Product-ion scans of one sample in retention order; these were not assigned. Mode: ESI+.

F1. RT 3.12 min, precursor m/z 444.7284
'84.076','1023' '86.093','904' '101.066','1265' '116.064','1092' '120.075','865' '129.095','4218' '136.070','856' '143.111','3056' '159.068','873' '176.096','930' '186.078','1262' '187.098','2697' '188.062','818' '201.114','2198' '215.090','1276' '285.062','9999' '286.064','1359' '287.121','1362'

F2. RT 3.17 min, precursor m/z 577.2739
'120.089','2707' '129.111','294' '132.075','1104' '139.095','787' '143.129','337' '249.142','2212' '250.143','286' '267.151','538' '277.138','2524' '278.141','368' '332.105','247' '333.114','622' '334.163','2578' '335.164','563' '419.257','932' '447.202','975' '559.257','269' '577.274','9999'

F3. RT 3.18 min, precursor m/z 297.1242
'120.089','9999' '130.060','3652' '130.069','2971' '139.049','4565' '144.091','8959' '159.102','2971' '167.053','5712' '174.032','4013' '175.068','3313' '181.111','3652' '184.084','3015' '187.036','4628' '192.049','2951' '195.048','7621' '197.040','3142' '208.076','5288' '232.087','3630' '253.100','3205'

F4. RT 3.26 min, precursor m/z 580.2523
'86.091','5952' '102.048','2693' '120.073','9999' '129.094','8236' '130.078','3315' '131.074','4829' '132.057','2907' '136.067','2254' '147.104','2119' '159.069','2383' '168.056','2614' '200.129','2470' '201.111','4741' '258.130','2127' '268.174','2159' '334.120','1936' '337.089','8734' '577.210','2486'

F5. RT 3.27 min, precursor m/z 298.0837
'135.022','430' '144.072','2355' '147.046','936' '169.030','407' '184.040','970' '186.056','742' '211.050','1618' '213.064','1050' '236.043','2502' '238.059','4028' '239.043','6430' '240.046','800' '253.067','782' '264.036','1527' '281.062','9999' '282.064','1444'

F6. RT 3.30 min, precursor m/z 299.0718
'129.036','560' '130.021','664' '135.021','578' '144.073','1153' '147.045','957' '169.031','719' '184.040','1421' '186.055','682' '196.039','763' '211.049','1673' '213.063','978' '236.042','2510' '238.058','4260' '239.042','7709' '240.044','676' '264.036','1455' '281.061','9999' '282.065','1654'

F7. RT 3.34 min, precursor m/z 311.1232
'91.050','2827' '107.042','9999' '108.048','1203' '113.026','1838' '114.035','2934' '119.044','2185' '120.047','1284' '120.075','9130' '130.057','3293' '131.047','1120' '136.068','9242' '137.070','1260' '143.064','1675' '144.072','2859' '146.052','2304' '147.060','1625' '205.087','919' '238.113','3405'

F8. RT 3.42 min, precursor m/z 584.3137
'84.083','2282' '86.100','3418' '110.074','3371' '120.083','5400' '129.105','5849' '131.084','2549' '136.079','2433' '138.058','2827' '171.083','2514' '183.153','4785' '195.079','2306' '200.146','3523' '211.151','4345' '215.146','3071' '219.153','2793' '228.141','3012' '299.120','9999' '300.120','3232'

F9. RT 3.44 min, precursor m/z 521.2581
'84.082','535' '103.057','706' '110.072','577' '120.083','9999' '121.086','1000' '129.105','2739' '136.077','656' '173.057','830' '197.134','792' '201.126','804' '217.102','1044' '235.112','1045' '244.097','1066' '245.191','1210' '288.088','1407' '299.115','2666' '359.126','688' '423.231','976'

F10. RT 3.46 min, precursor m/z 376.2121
'86.093','3154' '91.053','1351' '97.071','1351' '110.068','2622' '120.078','9999' '129.098','1391' '130.062','1361' '144.078','1411' '159.085','1542' '167.078','1361' '169.125','1451' '172.112','1290' '183.145','6816' '211.137','3176' '215.131','1300' '217.133','1472' '263.129','3527' '279.163','2076'

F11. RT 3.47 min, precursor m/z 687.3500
'86.093','3647' '120.076','4841' '129.098','9999' '138.051','3503' '159.084','5893' '171.071','4106' '183.146','9052' '189.080','3056' '197.123','4370' '211.138','7504' '212.139','2558' '215.133','4646' '229.141','2494' '230.145','2717' '278.146','2741' '310.203','4763' '631.313','3137' '687.344','3530'

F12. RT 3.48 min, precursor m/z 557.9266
'84.079','2624' '86.095','1680' '102.053','1250' '110.069','1876' '120.078','9999' '121.083','1170' '129.100','7216' '136.072','1675' '162.076','1182' '171.108','1415' '173.052','1680' '183.147','1318' '201.123','1094' '212.099','1038' '229.152','1235' '242.182','1343' '288.078','1487' '423.217','1158'

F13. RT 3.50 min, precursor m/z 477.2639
'86.095','2903' '110.069','3254' '120.079','3249' '127.083','1965' '129.100','3462' '153.101','1954' '155.080','2773' '159.086','1775' '166.081','2075' '171.111','9564' '183.147','9999' '184.150','2075' '199.105','9257' '199.176','1693' '211.141','8495' '279.165','3999' '376.217','2387' '477.258','1994'

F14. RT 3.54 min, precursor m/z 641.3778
'86.095','551' '144.078','692' '183.147','6396' '184.150','1066' '187.070','940' '205.080','671' '211.142','9999' '212.144','1233' '215.137','721' '243.130','1896' '318.162','897' '324.224','4738' '325.228','673' '437.305','1085' '453.262','1009' '528.296','1986' '566.345','834' '641.378','3757'

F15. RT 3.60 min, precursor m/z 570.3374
'86.094','807' '116.068','588' '120.078','586' '129.099','1187' '132.099','662' '185.161','2386' '197.125','790' '199.104','6508' '200.105','1120' '211.138','586' '227.099','7861' '228.104','1019' '243.129','2986' '261.139','1301' '270.171','578' '340.184','1072' '358.190','9999' '359.193','2461'

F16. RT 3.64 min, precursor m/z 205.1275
'103.051','981' '115.052','1036' '117.066','1712' '127.051','593' '128.047','596' '143.069','2654' '144.078','9999' '145.081','1937' '146.083','410' '155.060','467'

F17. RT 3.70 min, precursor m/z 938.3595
'86.093','1638' '129.099','9999' '150.055','1448' '157.093','4831' '173.126','3003' '183.144','2436' '185.087','6572' '187.065','1257' '221.091','1302' '298.171','1638' '350.126','1321' '423.215','1910' '428.276','3027' '484.229','2156' '632.740','1348' '935.934','4087' '936.437','3720' '938.359','3657'

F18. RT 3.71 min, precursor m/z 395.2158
'84.078','3425' '103.049','2793' '112.990','3088' '120.078','9999' '129.099','5307' '130.055','2514' '133.083','5068' '136.071','3029' '138.052','2871' '141.101','2890' '144.077','4653' '166.080','3881' '190.080','3088' '193.088','2435' '194.132','3347' '201.114','4099' '251.118','2634' '282.120','3464'

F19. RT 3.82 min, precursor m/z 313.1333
'95.087','1156' '103.062','1117' '112.092','1156' '120.084','1909' '120.998','1221' '121.065','1247' '130.069','1285' '144.087','1299' '169.083','1091' '185.054','1117' '196.081','1532' '209.085','5610' '210.088','1299' '213.080','2676' '214.082','1130' '227.095','7050' '267.102','1104' '313.132','9999'

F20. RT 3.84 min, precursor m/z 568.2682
'110.073','9306' '120.082','4663' '129.105','7426' '148.065','9999' '156.081','4492' '159.078','3244' '169.063','4663' '181.064','3281' '183.154','4145' '197.133','3916' '211.150','4394' '213.091','5756' '215.140','3608' '303.153','5507' '313.138','3955' '326.178','7621' '411.271','3166' '457.277','3549'

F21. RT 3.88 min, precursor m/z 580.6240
'86.091','2220' '102.049','2925' '120.074','1723' '129.095','9999' '141.096','4206' '159.069','1897' '169.089','5156' '169.127','5756' '187.063','2746' '197.120','4477' '201.076','1723' '215.130','4419' '243.121','2798' '268.153','3188' '315.150','1821' '333.045','2330' '560.312','3288' '561.316','1770'

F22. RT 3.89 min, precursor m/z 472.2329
'110.063','1097' '112.070','1382' '120.077','1926' '127.077','1390' '129.096','1719' '136.068','1511' '157.006','1045' '159.081','1545' '173.120','1070' '183.143','1278' '227.163','1373' '244.115','1727' '311.064','1261' '333.044','2617' '355.084','993' '431.232','1053' '469.225','1062' '472.229','9999'

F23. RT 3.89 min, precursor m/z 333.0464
'58.042','1235' '110.066','1500' '120.076','1780' '127.041','1250' '130.058','3425' '151.129','1338' '152.032','1617' '156.069','1603' '167.876','1279' '185.091','1471' '189.031','1750' '191.108','1250' '209.105','1412' '227.100','1705' '233.058','1529' '251.068','1250' '289.145','1323' '333.047','9999'

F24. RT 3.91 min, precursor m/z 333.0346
'82.057','858' '97.054','900' '108.033','1582' '110.088','848' '120.069','1478' '130.053','1334' '150.045','889' '156.064','1499' '157.066','1385' '177.038','1438' '218.007','1210' '222.045','889' '230.026','983' '230.062','1106' '261.138','848' '283.031','879' '331.174','889' '333.034','9999'

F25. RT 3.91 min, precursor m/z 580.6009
'84.073','2033' '86.088','2695' '102.046','3061' '129.091','9999' '141.090','4016' '169.082','5024' '169.118','5073' '197.112','4548' '215.119','2968' '240.114','3313' '243.113','3618' '267.133','3298' '268.139','4902' '333.033','9760' '334.036','5366' '335.030','2018' '560.288','3545' '568.246','2049'

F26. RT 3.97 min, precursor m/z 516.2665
'84.077','525' '86.095','592' '110.066','485' '120.076','774' '126.050','614' '129.099','1581' '136.072','532' '156.073','467' '175.112','478' '183.092','457' '183.101','432' '199.099','453' '239.105','692' '265.185','507' '302.136','503' '333.051','610' '513.259','500' '516.265','9999'

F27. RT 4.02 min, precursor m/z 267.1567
'88.953','1428' '107.084','2374' '109.053','1638' '110.073','1449' '127.086','1533' '129.099','1492' '135.016','1492' '139.006','1387' '149.130','1555' '161.108','1617' '164.028','1512' '195.052','1407' '197.095','1387' '249.144','1387' '251.118','1492' '255.141','1512' '265.139','2522' '267.154','9999'

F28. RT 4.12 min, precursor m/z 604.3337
'110.072','281' '120.081','862' '129.102','520' '136.077','380' '144.074','354' '155.084','399' '159.109','335' '166.087','442' '201.124','333' '215.144','248' '227.101','251' '235.104','262' '254.152','298' '333.060','258' '452.240','241' '601.331','263' '601.823','253' '604.333','9999'

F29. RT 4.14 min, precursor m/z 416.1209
'120.081','8056' '271.100','5209' '273.092','6459' '282.101','5219' '285.095','7006' '287.091','6723' '294.099','5302' '296.097','4868' '297.096','6977' '299.091','9999' '303.104','4890' '308.097','6772' '313.089','4738' '315.100','5673' '317.100','5727' '320.095','6049' '322.093','8095' '331.099','7416'

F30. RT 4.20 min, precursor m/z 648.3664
'110.070','826' '120.081','950' '124.078','537' '127.044','753' '129.069','587' '129.102','1150' '133.086','1258' '147.114','544' '173.128','1255' '177.118','807' '183.091','514' '183.153','552' '187.114','510' '197.132','533' '216.096','610' '230.153','652' '301.156','742' '648.366','9999'

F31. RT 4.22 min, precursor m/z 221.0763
'109.011','3852' '117.057','720' '124.022','652' '135.018','655' '136.022','2849' '137.026','496' '138.018','819' '149.031','704' '150.039','5273' '151.038','900' '163.032','645' '175.035','1352' '177.050','9999' '178.052','1123' '179.045','518' '190.061','484' '203.068','456' '221.077','7084'

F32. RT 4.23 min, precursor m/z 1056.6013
'86.096','2189' '187.070','1867' '227.177','2005' '300.157','2270' '328.192','2812' '415.184','3955' '441.276','1914' '514.256','8764' '515.260','2042' '627.340','9999' '628.337','3112' '740.424','4643' '741.422','2051' '797.448','1831' '854.467','3222' '967.550','3608' '968.557','2069' '1056.610','6567'

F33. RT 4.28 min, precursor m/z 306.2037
'86.096','1073' '109.993','1021' '121.048','851' '148.024','955' '149.134','890' '152.987','877' '160.030','851' '164.877','903' '167.977','851' '177.111','1060' '185.076','1139' '195.116','1113' '200.056','981' '249.085','929' '260.089','1034' '261.142','929' '300.194','1099' '306.203','9999'

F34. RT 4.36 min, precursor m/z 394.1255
'228.099','3676' '238.110','3586' '257.097','6127' '260.103','6015' '264.109','3894' '268.095','4416' '269.103','3847' '274.101','9999' '277.099','4438' '279.097','3835' '286.102','5825' '288.102','3598' '293.091','4314' '295.103','3552' '300.102','7128' '302.095','3586' '309.104','7387' '332.108','3632'

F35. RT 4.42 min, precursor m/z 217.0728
'118.067','1876' '121.026','2185' '130.062','1918' '133.023','2145' '139.057','2514' '145.026','2927' '150.046','2309' '150.975','1855' '151.053','2268' '154.030','4846' '159.019','5400' '161.013','2700' '164.016','3134' '168.025','2885' '169.062','2268' '173.017','9999' '179.050','5258' '182.024','8578'

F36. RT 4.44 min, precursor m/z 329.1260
'78.043','4653' '95.059','3811' '103.051','4157' '110.071','3762' '120.083','5790' '122.060','4455' '124.109','3811' '125.070','4504' '127.091','3862' '129.103','4209' '155.155','4306' '169.133','5693' '204.094','4355' '213.070','4653' '223.093','9999' '253.024','3811' '283.202','4157' '327.145','5297'

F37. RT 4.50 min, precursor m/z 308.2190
'99.094','1821' '106.983','1784' '109.076','1329' '110.071','1402' '161.075','1511' '167.990','1457' '169.020','1712' '184.175','1329' '185.091','1476' '213.090','1621' '214.096','1784' '217.889','1348' '230.922','2095' '234.102','1329' '254.871','1366' '277.102','1748' '306.202','1913' '308.218','9999'

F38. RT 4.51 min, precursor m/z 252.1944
'107.035','799' '109.051','623' '134.046','6450' '135.048','712' '149.999','646' '152.058','465' '165.023','2320' '167.024','910' '182.050','9999' '183.051','1299' '184.046','1064' '194.050','741'

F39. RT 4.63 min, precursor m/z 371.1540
'84.044','465' '128.087','579' '143.075','1005' '144.081','9999' '145.043','471' '145.084','692' '155.029','635' '200.141','477' '243.121','488' '259.093','584' '298.098','641' '308.168','482' '317.206','573' '318.174','607' '322.857','454' '355.955','471' '361.160','471' '369.279','533'

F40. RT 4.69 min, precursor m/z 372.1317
'231.104','3125' '232.107','3940' '234.094','2993' '235.105','3820' '236.095','3186' '238.108','3017' '239.119','3474' '252.108','4060' '257.100','4934' '264.106','4480' '271.094','4802' '273.113','3305' '278.105','3808' '280.103','6035' '287.110','9999' '292.095','3100' '296.116','3257' '310.111','6142'

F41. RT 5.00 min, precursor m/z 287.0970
'83.099','1523' '100.989','4326' '116.988','2593' '123.117','1418' '124.990','7792' '131.095','1716' '133.031','1454' '142.040','1926' '143.002','9999' '144.006','2995' '144.043','1752' '159.116','2680' '161.012','8036' '179.025','4099' '205.047','1594' '229.037','2381' '247.048','2644' '285.221','1559'

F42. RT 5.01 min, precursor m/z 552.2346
'133.088','472' '155.009','1272' '155.071','401' '173.020','652' '183.175','493' '207.054','431' '234.975','1127' '257.211','9999' '258.216','1680' '291.001','1169' '309.017','499' '367.133','508' '473.164','452'

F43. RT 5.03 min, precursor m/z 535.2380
'84.077','4423' '102.065','8651' '119.094','3769' '120.083','5922' '129.104','9999' '133.083','5346' '136.078','3999' '155.070','8075' '177.109','4384' '209.092','4191' '245.135','3769' '251.081','3769' '259.116','4499' '285.003','6039' '290.215','6420' '315.177','4614' '325.222','3769' '339.049','4499'

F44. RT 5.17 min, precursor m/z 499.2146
'129.101','1194' '195.066','1908' '209.076','3242' '213.076','1608' '223.096','1842' '227.091','2876' '241.108','1438' '287.152','1456' '295.117','8466' '296.119','1175' '309.132','2905' '310.130','1484' '313.125','1983' '327.141','2895' '381.153','1278' '395.166','2566' '413.178','2556' '499.214','9999'

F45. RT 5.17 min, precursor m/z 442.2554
'112.076','2428' '172.098','801' '185.995','423' '189.124','1720' '257.216','817' '270.243','9999' '271.057','493' '271.247','2073' '272.250','403'

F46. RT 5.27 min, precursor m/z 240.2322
'102.924','480' '118.920','3735' '136.931','9999' '138.931','404' '140.923','829' '154.942','5346' '161.963','411' '172.952','3676' '190.964','1783' '192.958','1355' '210.969','1040' '228.977','978'

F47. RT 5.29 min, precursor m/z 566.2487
'155.011','1003' '234.976','1243' '271.227','9999' '272.230','2529' '291.003','768' '309.013','803'

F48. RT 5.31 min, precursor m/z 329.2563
'97.069','1819' '115.078','9999' '116.062','6088' '202.083','1366' '208.083','4436' '209.091','3271' '214.200','1439' '215.093','1512' '216.098','1688' '227.092','1500' '229.089','2636' '238.092','6718' '245.100','3222' '257.099','1872' '259.096','2727' '268.099','5761' '298.109','2334' '312.231','2915'

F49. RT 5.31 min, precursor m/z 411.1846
'89.055','568' '95.076','609' '98.977','3193' '109.093','3269' '123.106','759' '130.079','793' '136.921','746' '154.998','6479' '156.003','711' '183.158','1074' '201.170','636' '213.077','663' '240.214','663' '254.932','588' '257.193','9999' '258.198','1005' '270.221','2401' '393.111','595'

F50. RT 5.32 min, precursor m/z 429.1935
'98.976','962' '109.093','618' '154.998','1038' '173.008','494' '257.193','9999' '258.195','1564'

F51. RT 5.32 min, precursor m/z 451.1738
'95.078','647' '109.093','1421' '112.067','784' '165.153','669' '176.980','2688' '185.085','592' '189.108','1221' '194.989','9276' '195.989','619' '201.173','861' '257.192','9999' '258.194','2309' '269.021','906' '297.180','660' '359.132','1407' '377.139','1385' '433.162','1185' '451.174','4777'

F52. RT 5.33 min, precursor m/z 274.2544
'102.083','612' '103.046','262' '106.077','1376' '118.909','345' '136.922','1761' '154.929','1206' '180.944','303' '190.950','392' '192.943','475' '210.955','431' '212.223','367' '228.962','756' '229.965','278' '230.232','408' '246.974','447' '256.245','2182' '257.245','1005' '274.254','9999'

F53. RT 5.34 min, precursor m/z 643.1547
'195.032','2015' '213.039','884' '281.055','4780' '282.058','705' '299.063','1858' '367.078','4609' '368.081','706' '385.085','2641' '386.089','440' '453.101','2641' '454.105','544' '471.108','1765' '472.109','635' '539.123','1523' '540.125','496' '557.130','1049' '558.137','330' '643.155','9999'

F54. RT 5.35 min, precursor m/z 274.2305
'88.059','844' '102.074','627' '106.068','1384' '136.910','3281' '154.918','1794' '172.924','1071' '190.933','709' '192.927','1703' '207.049','420' '209.971','420' '210.934','1293' '212.199','931' '228.940','1765' '230.208','420' '246.951','994' '256.221','1562' '257.229','936' '274.230','9999'

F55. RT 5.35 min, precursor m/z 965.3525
'129.034','220' '130.037','165' '147.041','154' '161.101','147' '219.143','154' '257.171','254' '343.237','194' '376.976','141' '423.293','194' '445.060','166' '451.135','222' '473.118','233' '500.667','159' '507.049','1191' '508.058','433' '720.819','166' '963.405','155' '965.352','9999'

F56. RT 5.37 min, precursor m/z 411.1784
'85.095','978' '95.077','1429' '98.975','3999' '109.090','1455' '123.106','627' '154.996','7172' '156.002','558' '156.057','621' '165.150','803' '173.117','778' '183.160','2013' '184.163','652' '201.169','821' '226.097','545' '257.189','9999' '258.191','1448' '270.218','997' '287.134','602'

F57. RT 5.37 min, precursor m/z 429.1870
'98.975','1059' '109.091','443' '154.997','1108' '173.006','536' '183.159','662' '257.189','9999' '258.192','1893'

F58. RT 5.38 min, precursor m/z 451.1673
'95.076','679' '96.079','425' '109.089','659' '147.102','469' '176.976','4606' '194.986','8319' '195.988','472' '211.186','777' '239.179','431' '257.189','9999' '258.192','1291' '269.016','1284' '359.126','1238' '377.137','597' '378.138','425' '451.167','4030'

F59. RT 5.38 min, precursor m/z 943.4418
'109.091','1730' '129.043','1462' '141.005','1698' '147.052','1276' '159.015','1765' '163.046','1261' '201.149','1057' '203.160','1853' '217.176','1705' '221.171','1117' '257.186','1036' '315.242','1328' '405.316','1279' '423.324','8881' '424.328','2368' '441.332','9999' '442.336','2174' '599.342','1617'

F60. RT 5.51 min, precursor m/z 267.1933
'102.929','570' '118.921','1612' '136.931','9999' '138.929','550' '154.941','4404' '162.946','531' '164.985','575' '170.915','1111' '172.952','3181' '180.910','487' '188.924','1131' '190.966','2272' '192.957','2311' '196.931','752' '197.987','816' '210.970','1047' '226.946','1219' '228.977','1357'

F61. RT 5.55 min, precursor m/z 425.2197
'95.083','798' '98.981','3469' '109.098','1280' '123.113','958' '136.994','445' '155.006','8588' '215.194','825' '228.972','413' '229.037','531' '252.224','1424' '271.219','9999' '272.221','1011' '283.219','7060' '284.222','1285' '292.958','551' '407.140','416'

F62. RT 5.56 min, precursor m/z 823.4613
'216.057','551' '240.226','530' '271.220','9999' '272.223','1496' '351.184','861' '394.224','2622' '395.228','523' '412.235','7651' '413.238','1372'

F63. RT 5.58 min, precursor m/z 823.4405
'216.052','457' '240.219','680' '271.213','9999' '272.216','1935' '351.174','985' '394.214','2352' '395.216','532' '412.224','7719' '413.226','1490'

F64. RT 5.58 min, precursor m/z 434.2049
'120.959','767' '176.982','534' '194.993','1765' '271.213','4318' '272.216','1145' '311.203','912' '373.155','1273' '391.165','9999' '392.168','2124' '434.204','514'

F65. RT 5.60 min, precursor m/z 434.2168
'120.962','1063' '176.987','633' '194.998','2209' '271.221','6059' '272.224','1019' '311.210','1006' '373.163','2156' '391.175','9999' '392.179','1498' '434.216','679'

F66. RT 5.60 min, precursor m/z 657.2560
'195.059','1388' '209.074','534' '281.092','2086' '295.108','1808' '299.102','1008' '313.118','716' '367.128','1774' '368.129','456' '381.143','1452' '385.135','828' '399.152','1283' '453.159','1042' '467.177','1327' '485.184','918' '553.206','1167' '571.219','1051' '655.383','2751' '657.255','9999'

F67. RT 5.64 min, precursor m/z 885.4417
'155.005','484' '271.218','9999' '272.220','1839' '407.203','1163' '425.214','434'

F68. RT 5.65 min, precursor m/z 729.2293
'195.046','995' '213.054','638' '281.076','2771' '282.078','427' '299.083','800' '367.104','2610' '368.108','558' '385.113','1362' '453.133','2232' '454.135','489' '471.141','1131' '539.162','1410' '540.164','487' '557.172','837' '558.174','309' '625.191','765' '643.201','629' '729.229','9999'

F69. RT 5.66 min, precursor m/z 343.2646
'97.066','826' '110.094','784' '115.076','7602' '116.060','9999' '123.107','983' '133.085','2468' '136.919','774' '155.943','774' '172.938','784' '181.139','816' '210.201','816' '211.183','847' '279.256','983' '280.239','1474' '307.248','1653' '326.240','5209' '327.244','2583' '341.233','952'

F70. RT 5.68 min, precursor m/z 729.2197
'195.044','1378' '213.053','492' '271.199','353' '281.072','3015' '282.075','413' '299.079','912' '367.098','3069' '368.103','433' '385.109','1548' '453.125','2145' '454.128','670' '471.137','1457' '539.157','1398' '557.162','834' '625.180','842' '626.184','378' '643.190','1083' '729.218','9999'

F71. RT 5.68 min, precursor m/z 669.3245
'89.051','172' '102.056','175' '121.054','174' '133.051','184' '133.073','262' '144.060','166' '147.065','163' '161.083','178' '175.097','177' '177.093','162' '245.167','206' '299.225','181' '388.242','480' '618.273','161' '666.315','231' '666.819','146' '667.301','522' '669.324','9999'

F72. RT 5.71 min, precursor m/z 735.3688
'89.052','227' '124.068','189' '133.053','240' '133.074','662' '144.066','164' '147.066','229' '161.083','224' '175.101','127' '177.097','186' '188.086','226' '205.103','126' '221.120','149' '245.168','171' '271.202','136' '287.122','130' '289.192','319' '732.360','187' '735.367','9999'

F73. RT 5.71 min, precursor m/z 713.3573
'89.050','139' '129.090','111' '133.054','209' '133.073','454' '144.064','413' '147.069','331' '161.083','237' '166.076','115' '169.082','95' '175.098','100' '177.097','273' '232.110','122' '289.191','194' '569.272','95' '710.349','131' '710.857','173' '711.335','418' '713.355','9999'

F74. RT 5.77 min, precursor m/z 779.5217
'87.051','220' '89.065','243' '121.074','329' '129.111','182' '133.095','731' '144.089','324' '161.110','409' '166.102','201' '177.127','309' '189.142','188' '195.019','367' '221.160','174' '245.207','302' '271.246','181' '285.266','496' '299.282','434' '479.270','265' '779.522','9999'

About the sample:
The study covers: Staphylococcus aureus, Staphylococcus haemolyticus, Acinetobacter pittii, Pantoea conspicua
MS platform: maXis
This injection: method: C18 reversed phase, positive mode, maXis Impact; material: bacterial isolate extract; extract: 50% methanol
Dataset: Metabolome vs Metagenome Project
Keywords: Bacteria, ISS
